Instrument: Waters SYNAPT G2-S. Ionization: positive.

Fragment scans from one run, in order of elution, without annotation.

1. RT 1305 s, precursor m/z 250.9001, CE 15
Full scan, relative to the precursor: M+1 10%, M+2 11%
**High (15 to 50%)** 116.9351 121.8890 134.9190 139.8671 149.9081 152.9012 166.9353 171.8331 172.8628 172.9064 173.9107 218.1023
**Top (over 50%)** 133.9146 178.9081

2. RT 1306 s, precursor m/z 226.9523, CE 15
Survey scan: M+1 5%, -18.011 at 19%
**High (15 to 50%)** 124.9898 135.9057 148.9250 156.8878 168.9262 201.1389
**Top (over 50%)** 132.9023 133.9155 148.9087 149.9019 150.9134 152.9158 167.0735 193.9857

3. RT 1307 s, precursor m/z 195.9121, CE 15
**High (15 to 50%)** 105.8639 118.8402 150.9159 153.9136 154.9021 156.0466 162.2026 168.9049 169.0597 174.1558 182.9420
**Top (over 50%)** 119.9879 120.9546 138.8584

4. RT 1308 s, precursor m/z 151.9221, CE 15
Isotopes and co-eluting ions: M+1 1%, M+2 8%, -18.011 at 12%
**Top (over 50%)** 116.7304 124.4819

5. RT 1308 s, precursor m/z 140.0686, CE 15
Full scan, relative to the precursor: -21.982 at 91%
**Top (over 50%)** 140.0711

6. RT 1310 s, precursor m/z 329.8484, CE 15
**High (15 to 50%)** 102.0897 132.9032 217.8452 222.8105 234.8282 247.8144 250.8396
**Top (over 50%)** 116.1088 182.9426 209.8353 232.8296 250.8335 271.8468 305.8634

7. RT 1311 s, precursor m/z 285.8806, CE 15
**High (15 to 50%)** 112.8993 187.8332 210.0898 210.2558 212.8717 226.8953 228.8921 229.8679 229.8778 230.8999 254.9550
**Top (over 50%)** 209.8715 209.8776 227.8829

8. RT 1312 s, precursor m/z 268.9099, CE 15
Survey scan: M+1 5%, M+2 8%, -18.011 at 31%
**High (15 to 50%)** 162.9300 162.9437 180.9202 182.9189 191.8607 209.8720 212.8682 227.8918
**Top (over 50%)** 122.9505 192.8721 198.9343 206.9017 209.8770 218.8883

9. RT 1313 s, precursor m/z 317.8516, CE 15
**Top (over 50%)** 105.0666 116.9314 118.9209 175.8298 180.8967 199.8355 209.8691 212.8647 232.8353 233.8328 246.1625 256.8814 258.9926 271.8317

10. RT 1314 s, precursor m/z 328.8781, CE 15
**Top (over 50%)** 118.9213 132.9037 189.8286 206.8440 217.8415 220.8860 232.8274 249.8302 251.8274 252.8342 254.8342 269.8351 282.8107 305.8647

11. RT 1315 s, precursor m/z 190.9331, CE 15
**Mid (4 to 15%)** 108.0503 121.8355 136.1203 150.8796 150.9132 150.9186 168.9219
**High (15 to 50%)** 107.0490 126.9122 132.8724 134.8914 135.0401 163.0525
**Top (over 50%)** 132.9062

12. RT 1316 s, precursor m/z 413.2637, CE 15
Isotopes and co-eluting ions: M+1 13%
**High (15 to 50%)** 109.0422 133.1426 136.0617 191.0202 192.8911 271.9721 283.8141 284.8471 292.8163 321.8749 354.7635 379.7731
**Top (over 50%)** 284.2778 329.8116

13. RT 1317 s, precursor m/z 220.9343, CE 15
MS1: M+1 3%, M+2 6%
**High (15 to 50%)** 130.9089 137.9670 143.0742 150.9722 151.9233 153.0499 165.8779 170.9571 178.0753 179.1053 218.0906
**Top (over 50%)** 132.9046 133.9129 168.9279

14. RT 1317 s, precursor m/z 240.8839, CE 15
**High (15 to 50%)** 130.9084 133.9203 148.8956 165.8808 172.9552 185.9095 194.8740 209.0270
**Top (over 50%)** 141.0725 142.8851 150.9155 167.0170 178.9167 224.9112

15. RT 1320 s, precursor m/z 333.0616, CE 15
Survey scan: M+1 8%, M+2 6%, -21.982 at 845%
**High (15 to 50%)** 180.9085 277.0939
**Top (over 50%)** 142.9169 162.0941 179.9103 182.9886 187.8344 188.1391 194.1520 196.8888 201.8333 201.8821 270.8538 283.7916

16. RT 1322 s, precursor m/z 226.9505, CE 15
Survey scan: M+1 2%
**High (15 to 50%)** 118.9210 131.9148 135.9080 149.9028 151.9002 166.0676 167.8768 167.9122 178.9063
**Top (over 50%)** 130.0619 132.9042 150.9159 160.8859 185.9344

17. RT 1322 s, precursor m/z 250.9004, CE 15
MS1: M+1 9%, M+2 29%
**High (15 to 50%)** 131.8997 133.9084 167.8733 169.9333 171.9076 191.8622 193.9553 205.9849 218.8530
**Top (over 50%)** 132.9009 134.9191 151.9195 170.9474 184.8686

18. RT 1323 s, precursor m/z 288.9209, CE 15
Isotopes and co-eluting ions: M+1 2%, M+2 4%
**High (15 to 50%)** 129.0173 134.0576 172.8611 180.8638 181.8593 198.9266 209.8774 210.9174 215.8210 229.8751 233.8279 272.1683
**Top (over 50%)** 212.8710 232.8285

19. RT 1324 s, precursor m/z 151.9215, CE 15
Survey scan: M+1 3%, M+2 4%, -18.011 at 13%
**Top (over 50%)** 105.7623 110.0517 139.8820

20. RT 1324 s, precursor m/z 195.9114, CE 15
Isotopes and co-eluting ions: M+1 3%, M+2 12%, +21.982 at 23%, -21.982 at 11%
**Top (over 50%)** 124.9393 124.9643 132.9006 138.9520 138.9679 149.9033 150.9131 152.0500 156.8941

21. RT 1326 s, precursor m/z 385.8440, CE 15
**Top (over 50%)** 136.9363 190.1210 228.8530 232.8664 245.8871 256.8449 263.9456 269.7810 272.8549 281.8069 282.8068 289.8392 311.8409 372.0020

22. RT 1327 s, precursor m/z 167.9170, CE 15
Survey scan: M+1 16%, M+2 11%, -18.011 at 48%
**High (15 to 50%)** 130.9671
**Top (over 50%)** 122.9577 136.0494 163.0932

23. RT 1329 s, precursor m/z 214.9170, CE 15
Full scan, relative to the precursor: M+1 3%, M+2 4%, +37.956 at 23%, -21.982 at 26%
**Top (over 50%)** 116.7399 135.0833

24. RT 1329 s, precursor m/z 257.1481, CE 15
**High (15 to 50%)** 100.9341 120.9518 125.0118 157.0284 158.9296 169.0015 195.8898 198.9268 200.9385 212.8772
**Top (over 50%)** 140.0675 180.9147 180.9212 198.9329

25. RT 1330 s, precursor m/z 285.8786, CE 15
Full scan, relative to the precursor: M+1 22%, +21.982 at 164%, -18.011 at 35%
**Mid (4 to 15%)** 172.8599 189.8890 191.8654 192.8732 210.8772 222.8730 224.8849 227.8819 244.9126 250.8974 252.9004 266.1144
**High (15 to 50%)** 196.8502
**Top (over 50%)** 209.8718

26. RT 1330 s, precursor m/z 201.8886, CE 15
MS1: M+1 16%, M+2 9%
**Top (over 50%)** 117.0719 174.8573

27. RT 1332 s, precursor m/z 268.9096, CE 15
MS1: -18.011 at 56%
**High (15 to 50%)** 187.8496 198.9279 208.8880 209.8808 214.1662 233.9014
**Top (over 50%)** 184.1417 189.8706 209.8735 210.8731 210.8797 211.8827 226.9084 233.8614

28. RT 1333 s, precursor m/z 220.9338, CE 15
**High (15 to 50%)** 131.8996 135.9110 149.9094 150.9176 178.0785 178.9086 180.9632 196.0658 210.0135
**Top (over 50%)** 130.9551 132.9029 133.9123 169.9404 209.1026

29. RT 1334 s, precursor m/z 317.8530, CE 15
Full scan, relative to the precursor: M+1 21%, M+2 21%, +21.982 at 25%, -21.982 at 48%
**Top (over 50%)** 108.0431 132.9056 136.0624 165.0994 188.8604 190.8414 193.8938 195.8900 206.8588 216.8334 224.8790 257.8176 277.8253 310.8116

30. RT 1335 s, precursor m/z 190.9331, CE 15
**Mid (4 to 15%)** 149.9067 153.9072
**High (15 to 50%)** 102.9004 132.9868 135.0442 139.9533 150.9134 150.9185 168.9244
**Top (over 50%)** 107.0494 132.9049

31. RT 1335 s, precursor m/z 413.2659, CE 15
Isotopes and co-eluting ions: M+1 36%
**Top (over 50%)** 187.7975 213.8445 238.8643 266.2288 268.8432 299.2526 307.8364 318.8188 327.8062 350.8293 357.7522 362.7771 370.8397 413.2674

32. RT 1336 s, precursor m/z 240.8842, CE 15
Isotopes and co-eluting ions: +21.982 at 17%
**High (15 to 50%)** 172.8603 182.9998 196.9101 196.9156 226.9211
**Top (over 50%)** 105.0744 133.8811 133.9146 156.8695 162.9159 171.8188 180.9168 190.0456 215.0832

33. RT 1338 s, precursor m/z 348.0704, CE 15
**High (15 to 50%)** 157.9005 162.9452 222.8455 233.8046 259.8182 260.8663 267.8373 267.8452 285.9327 289.8336 307.8480 311.8705
**Top (over 50%)** 136.0636 204.8332

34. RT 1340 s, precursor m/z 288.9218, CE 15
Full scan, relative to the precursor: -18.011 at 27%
**High (15 to 50%)** 128.8951 140.1064 140.9087 212.8664
**Top (over 50%)** 120.0852 133.9051 180.8644 192.1000 201.8213 210.8762 211.8752 212.8787 229.8713 229.8818

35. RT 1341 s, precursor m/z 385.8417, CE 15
**Top (over 50%)** 124.8979 133.1042 136.0606 156.8949 216.8503 238.8746 239.8314 264.0625 264.7991 272.8538 283.8395 322.8294 327.8220 345.8139

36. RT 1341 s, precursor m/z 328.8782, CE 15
**High (15 to 50%)** 232.8264 249.8319 250.8306 254.8114 258.8873 267.9185
**Top (over 50%)** 149.9054 206.9935 218.8416 231.8219 250.8165 270.8489 287.8532 320.0520

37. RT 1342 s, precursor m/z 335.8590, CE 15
**High (15 to 50%)** 118.9171 171.8599 189.8769 204.8391 214.9229 262.2933 271.8438 273.8619 278.8612 299.8175
**Top (over 50%)** 206.8964 206.9034 279.8694 288.8397

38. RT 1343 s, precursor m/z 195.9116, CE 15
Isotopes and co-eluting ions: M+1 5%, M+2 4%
**High (15 to 50%)** 120.9546 122.9725 138.9600 156.8556 156.9636
**Top (over 50%)** 138.9642 139.9530 140.9557 151.9212 171.0519 179.0948 185.1729

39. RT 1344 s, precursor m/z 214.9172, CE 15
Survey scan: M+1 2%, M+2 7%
**High (15 to 50%)** 132.1020 132.9047 133.9083 136.9033 150.9159 152.8983 201.0480 204.8297
**Top (over 50%)** 140.9180 140.9583 147.9824

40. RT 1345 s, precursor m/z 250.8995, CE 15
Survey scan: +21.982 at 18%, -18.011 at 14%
**High (15 to 50%)** 116.9075 128.8753 133.9099 148.9071 149.9084 150.9166 151.8704 151.9252 179.0824 195.9065 203.0950 206.8848 218.9369
**Top (over 50%)** 132.9026

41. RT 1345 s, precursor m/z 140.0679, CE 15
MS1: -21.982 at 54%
**Top (over 50%)** 121.8733

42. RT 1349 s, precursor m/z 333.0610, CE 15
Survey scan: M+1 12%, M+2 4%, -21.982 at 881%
**High (15 to 50%)** 116.9880 140.9590 170.9268 172.8890 173.8387 179.9067 255.7939 277.8393
**Top (over 50%)** 118.9228 135.8981 166.9094 249.8330 258.8125 268.8683

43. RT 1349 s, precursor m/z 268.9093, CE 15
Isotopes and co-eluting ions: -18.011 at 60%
**High (15 to 50%)** 180.9191 192.8883 206.9213 208.8625
**Top (over 50%)** 136.8728 150.0874 156.8924 178.9284 202.8934 207.8750 209.8728 210.8729 210.8825 211.8792

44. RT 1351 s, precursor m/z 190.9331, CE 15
**High (15 to 50%)** 102.8533 108.0559 108.9631 132.9431 133.1724 134.9519 135.0437 140.8611 187.0103
**Top (over 50%)** 132.9010 132.9077 140.1816 150.9142

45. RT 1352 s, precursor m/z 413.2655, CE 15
**Top (over 50%)** 185.8896 206.9002 215.9951 262.7766 267.8479 315.7630 321.7962 327.8141 347.2764 354.8273 355.8015 356.8062 383.9475 397.8284

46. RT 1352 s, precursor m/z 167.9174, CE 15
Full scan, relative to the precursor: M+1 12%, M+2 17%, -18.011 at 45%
**High (15 to 50%)** 132.9034
**Top (over 50%)** 122.9589 138.9623

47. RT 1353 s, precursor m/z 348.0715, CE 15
**High (15 to 50%)** 175.0752 203.8268 205.0807 205.8319 242.8668 247.8157 249.8330 251.8307 258.0446 266.8364 267.8424 278.8592
**Top (over 50%)** 136.0616 204.8339

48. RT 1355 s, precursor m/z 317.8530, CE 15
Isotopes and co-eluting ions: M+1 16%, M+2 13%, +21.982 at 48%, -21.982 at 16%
**High (15 to 50%)** 108.0454 168.9432 188.8983 232.8729 241.8019
**Top (over 50%)** 132.9006 155.8629 184.8897 211.2508 211.8577 236.8756 264.8446 287.8583 288.6924

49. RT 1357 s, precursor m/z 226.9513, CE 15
**High (15 to 50%)** 119.9004
**Top (over 50%)** 132.9030 149.9026 151.9028

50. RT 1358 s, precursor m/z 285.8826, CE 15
**Mid (4 to 15%)** 105.0204 117.9336 126.8791 132.9062 172.8635 191.8591 192.8725 193.8702 210.8785 212.8793 250.8959 250.9018
**High (15 to 50%)** 227.8819
**Top (over 50%)** 209.8743

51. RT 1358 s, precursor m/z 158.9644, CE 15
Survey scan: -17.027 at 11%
**Top (over 50%)** 136.4917

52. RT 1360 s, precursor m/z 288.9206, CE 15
**High (15 to 50%)** 132.9064 135.1144 158.8907 163.0261 172.8603 210.8701 210.8756 229.8748 282.9836
**Top (over 50%)** 211.8728 212.8712 225.0737 229.8837 232.8311

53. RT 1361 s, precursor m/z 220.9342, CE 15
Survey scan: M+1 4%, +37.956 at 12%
**High (15 to 50%)** 107.0507 112.9543 118.9391 131.9149 133.9067 161.0398 175.9754 176.8801 179.0849
**Top (over 50%)** 111.8914 132.9036 133.9134 167.9193 174.8763

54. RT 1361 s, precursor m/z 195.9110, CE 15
**High (15 to 50%)** 138.9558
**Top (over 50%)** 113.9631 120.9529 133.9104 140.8861 140.9136 159.9074

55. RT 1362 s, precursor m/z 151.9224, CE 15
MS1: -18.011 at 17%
**Top (over 50%)** 118.9195

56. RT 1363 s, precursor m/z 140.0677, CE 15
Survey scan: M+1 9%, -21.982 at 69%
**Top (over 50%)** 100.9291 101.9991 118.9683 137.9977

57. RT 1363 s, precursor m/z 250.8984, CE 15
**High (15 to 50%)** 131.8973 146.9185 151.9055 151.9207 152.9307 167.9228 172.0705 173.9812 200.8734 223.9028
**Top (over 50%)** 130.9098 132.9044 149.9042 211.9884

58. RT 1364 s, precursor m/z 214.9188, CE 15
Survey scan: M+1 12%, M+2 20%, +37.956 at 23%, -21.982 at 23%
**High (15 to 50%)** 108.9474 120.9424 129.8770 134.9021 134.9071 151.9234 168.9205 181.0790 195.9111
**Top (over 50%)** 132.9049 140.9158 140.9729 200.0043

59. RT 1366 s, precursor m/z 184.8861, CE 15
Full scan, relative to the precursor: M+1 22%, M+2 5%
**Top (over 50%)** 168.0496

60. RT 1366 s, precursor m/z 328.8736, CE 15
**Mid (4 to 15%)** 229.8260
**High (15 to 50%)** 132.9044 232.8208 247.8409 248.8293 249.8332 252.8379 253.8882 266.8465 267.8408 269.8401 269.8462 271.8476
**Top (over 50%)** 287.8491

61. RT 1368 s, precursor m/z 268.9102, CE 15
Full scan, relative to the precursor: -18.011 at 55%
**High (15 to 50%)** 127.0309 128.8721 137.0549 185.1127 191.8501 192.0721 210.8920 228.0005 231.8949 254.9410
**Top (over 50%)** 171.8587 189.8732 209.8752 228.8901

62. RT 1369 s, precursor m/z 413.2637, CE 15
**High (15 to 50%)** 209.8776 259.7963 278.8260 356.8021 376.7459
**Top (over 50%)** 110.9123 204.8310 249.8360 265.8050 266.7902 288.7617 302.1456 348.7525 350.8065

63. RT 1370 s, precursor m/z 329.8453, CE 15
**High (15 to 50%)** 186.9227 206.0012 218.8782 232.9505 233.8310 240.8818 250.8465 269.8403 288.8482
**Top (over 50%)** 136.0612 204.0610 232.8278 249.8295 289.8460

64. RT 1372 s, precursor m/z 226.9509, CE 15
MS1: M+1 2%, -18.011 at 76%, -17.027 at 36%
**Mid (4 to 15%)** 128.8945 132.9010 133.9133 134.9113 145.0564 151.9044 163.9050 190.9290
**High (15 to 50%)** 132.9047 150.9111 150.9154 167.9193 184.9416
**Top (over 50%)** 149.9074

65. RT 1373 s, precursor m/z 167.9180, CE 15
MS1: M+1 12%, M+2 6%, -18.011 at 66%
**Top (over 50%)** 150.9152 152.9038 167.9164

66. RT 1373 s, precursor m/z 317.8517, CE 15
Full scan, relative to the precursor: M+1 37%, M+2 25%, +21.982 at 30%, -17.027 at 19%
**High (15 to 50%)** 172.8660 218.8747 229.8547 230.8819 237.8746 261.8902
**Top (over 50%)** 135.0534 169.0512 174.8748 212.8575 215.8542 232.8258 267.8192 307.1832

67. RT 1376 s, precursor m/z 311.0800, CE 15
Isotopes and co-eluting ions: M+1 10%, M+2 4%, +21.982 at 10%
**Mid (4 to 15%)** 138.8363 156.0102 169.9112 187.8315 192.8718 210.8848 211.8766 212.8745 227.8875 228.8866 270.7933
**High (15 to 50%)** 210.8727 250.8995
**Top (over 50%)** 209.8734

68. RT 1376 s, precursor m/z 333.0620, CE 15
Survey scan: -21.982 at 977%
**High (15 to 50%)** 140.9124 144.9339 172.8875 201.8825 217.8420 254.8574 264.9415 272.8465 274.8427 294.8203
**Top (over 50%)** 188.8399 240.8762 248.8881 249.8283

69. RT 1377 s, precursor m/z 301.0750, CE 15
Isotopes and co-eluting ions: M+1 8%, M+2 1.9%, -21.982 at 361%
**High (15 to 50%)** 209.8721 211.8899 216.8365 217.8517
**Top (over 50%)** 128.8694 128.8752 154.8919 172.8633 176.8746 193.8822 237.8556 243.8511 247.8479 272.7779

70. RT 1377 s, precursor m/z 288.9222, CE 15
**High (15 to 50%)** 102.9237 127.8654 212.8964 215.8291
**Top (over 50%)** 128.8721 132.9046 173.0731 183.0348 209.8723 210.8739 211.8614 211.8896 229.8720 242.8694

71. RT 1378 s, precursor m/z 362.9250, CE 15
**Top (over 50%)** 124.9824 147.1195 171.9162 202.8375 245.8014 249.2156 251.7962 272.2801 279.8604 283.8431 285.1850 298.7704 318.8190 350.8246

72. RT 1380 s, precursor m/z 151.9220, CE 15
**High (15 to 50%)** 132.9574
**Top (over 50%)** 116.4826 139.3647

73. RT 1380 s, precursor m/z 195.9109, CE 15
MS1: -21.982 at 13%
**High (15 to 50%)** 128.9101 133.9081 133.9164 136.1134 136.8960 138.9498 138.9675 150.9645 157.9630
**Top (over 50%)** 118.8652 119.8729 120.9570 154.9048 157.9395

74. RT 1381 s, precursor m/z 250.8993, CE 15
**Mid (4 to 15%)** 132.9032 133.9104 178.9070 181.0630
**High (15 to 50%)** 119.0353 132.9082 133.9004 150.9035 151.9206 167.9175 185.9255 189.8679 194.9080
**Top (over 50%)** 149.9039

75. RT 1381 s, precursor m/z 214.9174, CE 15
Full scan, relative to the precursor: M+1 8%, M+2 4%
**High (15 to 50%)** 121.0276 132.9082 133.9095 166.8961
**Top (over 50%)** 140.9168 141.0191 152.9218 156.8880 158.9691 172.8604 178.0164 188.8576 196.1132 196.8760

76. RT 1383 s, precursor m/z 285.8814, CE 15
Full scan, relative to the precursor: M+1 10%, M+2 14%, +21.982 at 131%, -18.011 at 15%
**Mid (4 to 15%)** 135.0459 149.0050 172.9264 190.8762 192.8730 192.8859 210.8740 211.8595 212.8663 238.8309 241.8666 251.9018
**High (15 to 50%)** 227.8840
**Top (over 50%)** 209.8717

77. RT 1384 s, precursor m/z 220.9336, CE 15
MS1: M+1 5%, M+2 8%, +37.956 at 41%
**Top (over 50%)** 111.8915 130.9097 137.0585

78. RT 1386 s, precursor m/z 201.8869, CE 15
**Top (over 50%)** 148.9356 164.9053

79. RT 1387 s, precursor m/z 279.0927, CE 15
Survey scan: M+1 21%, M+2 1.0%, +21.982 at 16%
**Low (up to 4%)** 152.0631 173.1358 174.0557 183.0363 202.0551 204.8340
**Mid (4 to 15%)** 123.0002 154.0763 171.0371 172.8689 173.0522 202.0486
**Top (over 50%)** 201.0465 279.0916

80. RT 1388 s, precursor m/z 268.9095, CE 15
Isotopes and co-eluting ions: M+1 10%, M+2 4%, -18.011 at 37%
**High (15 to 50%)** 100.9342 122.9505 156.1969 171.8610 191.0833 205.2473 207.8806 212.8804 251.8693
**Top (over 50%)** 132.9053 183.8507 209.8694 210.8850 233.8486

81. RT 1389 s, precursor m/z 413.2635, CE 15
**Top (over 50%)** 230.8896 265.8089 283.8106 295.1133 297.1699 306.7887 312.1847 319.8158 327.8087 333.8325 345.2399 349.7519 349.7716 349.8380

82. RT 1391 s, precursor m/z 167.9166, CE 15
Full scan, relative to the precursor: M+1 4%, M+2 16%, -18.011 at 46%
**Top (over 50%)** 105.5635 126.9374 154.0758

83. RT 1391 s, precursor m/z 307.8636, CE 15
**Low (up to 4%)** 204.8445 207.8797
**Mid (4 to 15%)** 132.9065 192.8701 210.8730 210.8787 230.8458 230.9069 245.8892 272.9187
**High (15 to 50%)** 227.8848 250.8966 250.9009
**Top (over 50%)** 209.8726

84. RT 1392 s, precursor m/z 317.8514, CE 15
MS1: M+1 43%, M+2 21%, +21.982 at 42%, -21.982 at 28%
**High (15 to 50%)** 113.1080 136.9331 151.0304 188.8611 254.8472
**Top (over 50%)** 150.9143 176.0138 191.8713 203.0663 209.8523 224.8227 260.8338 299.8544 300.8502

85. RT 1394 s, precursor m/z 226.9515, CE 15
**High (15 to 50%)** 110.0592 134.8935 165.9191 170.9326 176.8980 192.9748 218.1110
**Top (over 50%)** 134.0949 151.9164 185.1358

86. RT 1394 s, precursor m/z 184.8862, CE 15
**Top (over 50%)** 128.0602 133.9104

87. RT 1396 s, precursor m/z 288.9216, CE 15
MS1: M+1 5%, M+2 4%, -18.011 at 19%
**High (15 to 50%)** 187.9844 214.8844 220.8165 230.2159 247.8822 255.8676 273.8172
**Top (over 50%)** 132.9052 190.8696 202.8390 211.8672 212.8680 229.8677 232.8282

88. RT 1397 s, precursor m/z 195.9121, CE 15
**High (15 to 50%)** 152.8768
**Top (over 50%)** 119.9695 120.9522 156.9634 168.9177 177.9181

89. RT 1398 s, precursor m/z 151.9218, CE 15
**Top (over 50%)** 114.9736

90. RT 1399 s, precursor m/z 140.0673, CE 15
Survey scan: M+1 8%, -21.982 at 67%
**Top (over 50%)** 106.1110 118.4132 129.3669 136.4423 137.7479

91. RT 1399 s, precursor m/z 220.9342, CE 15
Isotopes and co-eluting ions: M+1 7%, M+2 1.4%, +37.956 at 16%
**High (15 to 50%)** 108.9633 113.9089 125.0532 128.0639 132.9053 133.9082 133.9126 134.8914 138.9623 147.9107 153.0715 157.8593
**Top (over 50%)** 111.8922 151.9238
